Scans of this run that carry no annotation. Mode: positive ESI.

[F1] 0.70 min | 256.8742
134.9580 999
149.8959 258
153.1099 299
157.9574 453
184.1021 515
197.9865 371
213.9215 340
222.9070 453

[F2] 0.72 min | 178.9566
101.0041 999
122.9602 396
131.9739 315
135.0948 306
139.0232 378
140.9447 306
149.0128 441

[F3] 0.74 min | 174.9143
106.9794 757
116.0012 999
117.0047 575
118.9373 333
134.9423 802
138.9693 742
153.9634 530
156.9461 560

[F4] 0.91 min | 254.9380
97.9952 740
102.9261 721
123.0044 759
132.0014 278
150.9677 999
198.9176 407
200.8451 906
207.2159 92
208.9269 740
234.9396 647

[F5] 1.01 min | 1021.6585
107.9616 515
193.0004 51
347.9978 278
453.7781 51
542.8070 299
547.1093 247
590.7040 216
726.5107 360
757.8049 268
775.6605 299
786.8588 258
795.7495 319
919.0684 278
943.9827 999
945.0475 433

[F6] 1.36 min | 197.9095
116.9768 434
134.9008 478
138.9542 999
156.9637 434
159.9879 109
170.0992 337
170.2108 130
174.9721 521
185.0922 185

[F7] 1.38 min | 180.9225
95.6764 147
101.0038 999
101.3111 93
113.9613 279

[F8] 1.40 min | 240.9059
134.9748 980
148.9620 942
164.9677 999
165.1339 773
172.9377 679
180.0847 923
180.9833 980
186.9272 792

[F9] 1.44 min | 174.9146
120.9538 428
122.9428 450
134.9772 395
135.9269 340
138.9415 384
138.9602 307
152.9504 395
156.9623 999
159.8974 472

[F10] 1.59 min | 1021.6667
133.9821 326
258.3027 54
436.9604 54
498.7946 413
696.6840 293
706.8597 228
757.1245 391
785.0609 282
790.6249 391
850.4253 261
886.7496 141
943.9960 999
944.9941 315
945.0566 565
945.9907 250

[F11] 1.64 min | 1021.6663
187.0576 515
507.2267 303
515.7746 424
566.7977 363
642.7072 111
742.6491 282
750.8508 212
812.7714 50
854.6096 333
923.7914 161
943.5194 282
943.6050 252
943.9802 737
943.9969 414
944.0154 999
944.9528 404
946.0118 404
947.7547 141
949.1277 242

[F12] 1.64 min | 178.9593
101.0048 999
101.0188 130
102.9281 370
115.9671 569

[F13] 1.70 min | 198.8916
105.1246 343
129.9515 343
134.9470 416
138.9483 510
139.9636 448
140.9614 489
156.9612 416
159.9525 146
174.9747 999
175.7944 135
176.1059 364
185.1165 375

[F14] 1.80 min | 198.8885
101.9512 404
120.9404 999
138.0278 504
138.9506 333
156.9512 434
156.9761 353
158.9598 282
174.9736 464
175.9765 545
192.9836 172
196.9409 373

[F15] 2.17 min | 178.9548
95.0835 910
101.0008 866
104.0397 111
111.0501 999
134.9793 955
152.9501 488
159.0752 266

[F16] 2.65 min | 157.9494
116.9272 417
116.9810 461
124.0241 187
134.9400 999
147.0369 198

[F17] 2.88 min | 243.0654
103.0533 269
128.0503 233
128.0661 336
144.0794 999
155.0742 300
167.0714 243
168.0803 155
180.0818 191
181.0794 119
182.9940 62
183.0721 176
189.0253 26
195.0822 176
203.7665 254
212.0656 223
225.1414 119

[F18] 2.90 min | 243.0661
117.0694 510
129.0705 367
129.9969 306
134.9378 377
134.9748 398
135.9361 347
144.0753 999
144.0931 459
144.8562 173
158.0428 428
158.0953 265
167.0680 428
168.8969 336
176.9369 520
178.9061 51
196.1068 377
209.1027 306
225.1437 918

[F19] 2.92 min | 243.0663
103.0514 232
125.0614 219
135.9291 206
144.0811 999
147.9580 322
156.0798 348
156.1171 264
158.0928 290
167.0911 200
179.0632 213
180.0767 226
181.0877 277
208.0994 258
225.1365 187

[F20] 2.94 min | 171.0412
116.9316 999
134.9400 486
142.0671 355
156.0449 364

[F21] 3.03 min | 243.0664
101.9543 243
115.0582 194
116.0445 184
123.8691 259
129.0660 216
143.0741 729
144.0815 999
145.0647 292
156.0798 108
158.0628 200
158.0903 59
159.0176 119
167.0706 502
167.1941 27
168.0779 243
169.0780 211
170.0914 194
182.0800 103
193.0943 184
194.1051 194
196.0984 211
197.1114 286
197.9506 178
198.1270 292
208.1052 265
209.1014 243
225.1417 200
231.0693 86

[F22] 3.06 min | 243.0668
100.0760 320
112.0763 169
116.9684 195
117.0696 182
130.0675 398
133.0901 208
134.9287 156
138.9814 199
141.0704 199
142.0555 216
142.0721 151
143.0699 376
144.0793 999
146.0903 160
156.0746 203
166.9988 186
167.0724 238
168.0873 251
169.0821 186
177.9785 169
181.0735 199
181.0891 203
192.0906 156
197.1061 212
200.0679 186
214.8694 216
223.1159 177
225.1399 804

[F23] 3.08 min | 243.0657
116.0638 218
117.0716 145
118.0448 195
118.0643 188
128.0595 188
130.0698 165
131.0725 161
133.0165 168
133.0831 210
143.0724 176
144.0805 999
145.0863 218
155.0769 199
156.0748 145
157.9227 157
167.0778 188
168.0847 287
172.0986 153
180.0794 321
194.0996 153
195.1103 142
196.1065 230
197.1073 210
208.1108 142
210.1039 184
210.1214 191
225.1396 352
226.1373 142

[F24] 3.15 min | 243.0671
100.0748 90
115.0536 90
117.0650 220
118.0659 107
127.8678 84
130.0602 90
131.0766 81
142.0659 121
143.0742 188
144.0790 999
145.0892 121
155.0677 144
156.0777 172
158.0973 104
167.0713 174
168.0811 90
180.0827 301
180.9802 81
181.0856 121
192.0830 81
196.1066 157
197.1016 213
208.1113 132
209.1074 246
213.1044 83
223.1240 132
225.1382 160
226.1394 169

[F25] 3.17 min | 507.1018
176.1112 87
218.9905 132
243.8761 125
265.1305 999
265.2163 118
266.1497 191
286.9423 90
307.0074 156
349.4098 149
388.8466 111
407.8810 83
441.8922 97

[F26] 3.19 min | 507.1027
173.0451 160
175.9449 197
182.9970 169
196.8684 155
220.8294 249
220.9507 211
262.0850 56
265.1324 999
265.9917 47
266.1296 291
267.1095 145
286.9020 169
293.8988 160
322.0003 145
327.2501 183
342.9150 230
379.2094 136
384.4441 84
424.4049 94
431.7223 80
441.2819 61
445.0989 66

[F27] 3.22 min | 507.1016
128.9436 82
134.8543 121
207.0209 96
207.1240 23
248.9149 75
255.1392 96
264.7818 43
265.0766 110
265.1309 999
265.8711 64
265.9003 57
266.1328 245
267.1415 114
267.3302 32
270.1623 27
281.8068 91
307.0976 73
329.8324 96
345.1847 112
350.1091 107
355.1959 78
390.0086 94
416.2108 69

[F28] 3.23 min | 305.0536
149.0078 999
174.0673 339
208.1162 593
223.8679 474
227.8821 457
231.9228 711
277.0890 610

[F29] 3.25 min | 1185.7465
239.8242 260
265.1307 999
266.1373 433
284.1471 173
339.0481 307
362.9347 39
541.5685 79
651.3207 39
742.7571 393
837.9863 260
890.3089 330
944.0019 189
949.1271 307
956.4255 189
1000.8781 110
1021.9810 118
1078.8499 165

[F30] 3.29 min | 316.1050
102.0917 999
142.8628 45
152.9525 330
190.9594 312
213.0813 268
230.9234 330
247.0126 428
247.0439 196

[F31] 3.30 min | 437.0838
288.0928 132
337.4194 710
340.7435 973
342.8556 999
368.8745 947
399.7139 132

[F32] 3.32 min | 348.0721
103.0533 330
112.0745 999
119.9901 450
201.1171 480
201.1498 410
243.1336 240
283.9963 380
321.9070 300

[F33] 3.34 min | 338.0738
103.0514 290
120.0790 999
121.0806 320
121.1003 343
122.0857 282
144.0071 38
148.0820 359
162.0892 282
191.1214 328
191.7746 99
192.1276 236
192.1607 99
218.1549 290
219.1143 420
223.1304 397
224.1275 328
224.8999 183
241.0003 214
277.1061 290

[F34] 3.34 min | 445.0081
154.0401 347
189.9269 195
191.8876 271
202.0826 372
215.0675 229
223.7820 406
228.7787 356
239.0700 271
255.0730 364
257.0679 491
265.9203 296
267.0710 449
268.0504 313
269.0855 432
275.0657 423
289.8627 237
295.9872 330
308.9985 390
336.1415 339
346.0993 390
365.0541 271
366.0702 279
382.1217 220
392.1158 398
410.1252 999
411.1072 381
411.1354 296
428.1360 330

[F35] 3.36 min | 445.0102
98.0624 271
110.0603 288
132.9799 305
141.9226 339
154.0491 508
164.0718 305
173.0988 480
187.0771 305
188.0829 378
201.0915 587
241.0886 310
256.0946 265
264.0641 305
265.9238 271
268.0702 327
269.0776 390
288.9556 265
289.0774 293
307.0497 260
312.2576 254
322.0472 293
334.0396 271
364.1144 271
374.0940 384
392.1176 361
394.1121 293
410.1243 999
411.1267 547

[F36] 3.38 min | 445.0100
98.0594 999
99.0635 266
154.0548 238
155.0544 224
173.0973 219
186.0709 233
188.0873 261
201.0893 257
210.0745 266
213.0524 275
213.0843 224
239.0755 243
242.0519 243
251.0645 238
252.0473 229
252.0778 453
254.0566 224
254.0915 224
257.0797 247
269.0836 290
279.0974 261
283.0916 252
305.0750 350
319.0611 383
321.0731 294
393.1196 322
410.1263 588
411.1273 290

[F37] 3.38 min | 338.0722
103.0529 268
120.0813 682
121.0783 235
148.0755 268
158.9221 175
160.0708 268
163.0687 284
164.9216 142
182.8986 27
191.1156 999
194.9100 240
217.1007 120
219.1093 229
235.0312 251
252.1916 27
278.0842 175

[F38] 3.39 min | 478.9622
151.0704 455
155.0544 366
197.0023 488
222.9371 466
259.0648 389
261.0355 322
274.0399 566
275.0391 377
302.2068 422
303.0317 477
303.0610 411
312.8341 344
325.0250 999
327.0267 322
329.3342 400
336.9263 466
356.0446 311
366.1156 311
371.0161 377
372.0153 422
373.0218 466
373.0525 544
393.8626 599
445.1054 555
462.0903 577
463.1016 355
464.0990 455
465.0996 322

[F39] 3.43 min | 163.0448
98.0781 123
98.0978 117
115.0518 141
117.0568 831
118.0671 273
132.0759 159
134.0998 144
135.0904 150
137.1244 195
141.0584 168
145.0504 324
146.0613 459
147.0668 246
148.0373 135
156.0673 126
157.0710 123
158.0426 150
158.0610 396
159.0352 120
159.0612 129
160.0749 999
161.0483 123
161.0722 129
161.0898 177

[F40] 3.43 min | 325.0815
118.0642 338
135.1017 324
144.8275 351
154.0747 324
155.0801 407
159.9476 413
160.0781 317
166.1252 317
171.0610 324
172.0736 696
172.0986 351
184.0733 379
188.0653 489
191.9897 310
198.0947 544
199.0919 331
202.0798 310
210.0879 317
210.1198 407
220.0286 310
235.1107 310
239.1149 310
253.1326 338
264.1512 372
264.7823 303
266.1462 351
279.1487 689
307.1771 999

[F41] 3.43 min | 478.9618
98.0603 455
126.0561 611
142.0885 555
146.0612 477
154.0507 599
177.0502 566
196.9938 522
199.0694 511
221.0364 466
278.0479 477
282.0546 566
288.0054 655
290.0491 666
296.8130 511
299.0185 500
301.0258 999
303.0338 644
312.0251 688
349.0827 444
368.0072 477
394.8430 588
399.0029 488
444.0927 666
445.0876 500
447.0901 544
458.3344 500
463.0973 477
477.2394 566

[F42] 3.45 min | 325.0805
108.0753 608
110.1084 796
134.1090 536
138.1284 507
154.0672 927
156.8739 594
157.0858 536
160.0784 709
181.0688 637
183.0669 999
184.0754 695
186.0883 724
189.0747 681
192.9145 709
198.0572 637
200.0731 623
207.9759 579
218.9934 579
231.9080 565
238.1353 507
244.9589 652
252.1284 825
260.9165 767
272.1093 637
279.1558 753
280.7123 536
284.1541 637
307.1825 941

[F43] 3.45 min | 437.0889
182.8999 965
200.1435 551
228.8358 86
256.8783 431
262.1847 586
300.8900 723
313.3483 999
331.2115 689
355.0688 517
434.1985 655
435.2401 241

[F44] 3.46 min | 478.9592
152.0374 417
154.0445 316
165.0162 309
166.0815 338
208.0304 323
220.9298 323
221.0245 302
233.1311 302
264.0902 323
285.0320 295
303.0251 352
304.0573 410
348.0309 309
359.9195 338
364.0014 331
366.1004 503
371.0409 295
372.0350 316
373.0376 345
399.0182 295
418.0854 338
424.7820 323
428.0740 309
444.0745 575
445.1322 381
462.0891 999
463.1000 719
464.0914 704

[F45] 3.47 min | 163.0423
99.8558 309
107.0699 360
108.0896 426
117.0572 507
128.0479 330
131.0745 316
132.0607 287
144.0402 140
145.0472 375
145.1027 154
146.0599 397
147.0631 330
152.9572 235
156.0645 323
159.0707 360
160.0328 316
160.0744 999
161.0496 367

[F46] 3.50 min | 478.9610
98.0606 107
154.0488 89
165.0166 168
181.0025 139
183.0005 155
194.0764 88
197.0003 189
198.9946 84
207.0208 82
210.0307 102
210.0621 85
221.0390 148
255.0211 83
257.0358 146
275.0507 150
277.0399 82
297.0291 87
301.0229 91
303.0378 97
327.0485 82
348.0984 122
368.0072 94
372.0324 84
444.0807 135
462.0932 999
463.0948 183
464.0971 301
465.0970 121

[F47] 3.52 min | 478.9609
98.0614 260
137.0210 253
154.0497 272
181.0027 555
183.0008 243
196.0608 347
198.0012 243
219.0880 227
221.0338 253
257.0402 269
277.0480 234
287.9988 260
301.0258 250
303.0070 227
303.0435 350
325.0228 240
327.0370 253
343.0389 246
346.1107 211
348.0968 285
368.0062 269
373.0325 289
383.0243 234
444.0822 509
446.0822 227
462.0974 999
463.0955 753
464.0974 918

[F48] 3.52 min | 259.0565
117.0577 169
120.9844 117
129.0738 111
132.0794 105
143.0689 214
144.0814 266
153.8550 115
155.0746 163
157.0770 136
158.0957 177
169.0771 910
170.0840 171
171.0912 210
179.9647 109
181.0870 212
182.0939 222
185.1068 169
192.0863 111
195.0996 105
196.1098 301
197.1068 422
209.1012 99
214.1204 103
221.0958 105
224.1317 214
241.1316 999
241.1767 122
242.1418 301

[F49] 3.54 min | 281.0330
98.9809 41
115.0526 83
116.9165 62
117.0657 149
120.9492 80
121.1069 108
127.0561 124
136.9869 58
138.0489 76
143.0723 101
143.1509 92
144.0794 999
144.1084 71
144.1433 27
145.0848 62
145.8616 23
154.0178 62
155.0620 74
162.9900 90
174.9220 83
196.9968 85
201.0456 73
243.0780 62
257.1177 57
263.1106 57

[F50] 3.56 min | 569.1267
136.1473 315
137.9437 759
269.1039 870
328.3671 315
330.9653 740
342.9223 648
351.1793 666
392.7655 241
413.9165 999
415.8746 629
500.2988 518
502.4112 814
511.1435 629
547.0253 537
559.0446 611
560.7872 629

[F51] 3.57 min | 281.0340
101.9502 33
102.0498 35
103.0499 33
108.9919 42
110.8406 36
111.1531 41
115.0525 172
115.1372 31
116.0484 43
117.0672 75
118.0426 30
119.1524 47
120.0797 32
123.1149 46
127.0562 41
128.0523 34
129.0568 35
134.0561 32
134.9494 39
142.0672 33
142.9510 40
143.0738 265
144.0797 999
145.0835 157
155.0601 78
158.0528 43
203.9969 41
279.1142 39

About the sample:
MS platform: maXis
Material: natural product library compound MLS001140379
Run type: standard
Method: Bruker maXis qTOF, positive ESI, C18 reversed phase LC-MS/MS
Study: NIH Natural Products Library
MassIVE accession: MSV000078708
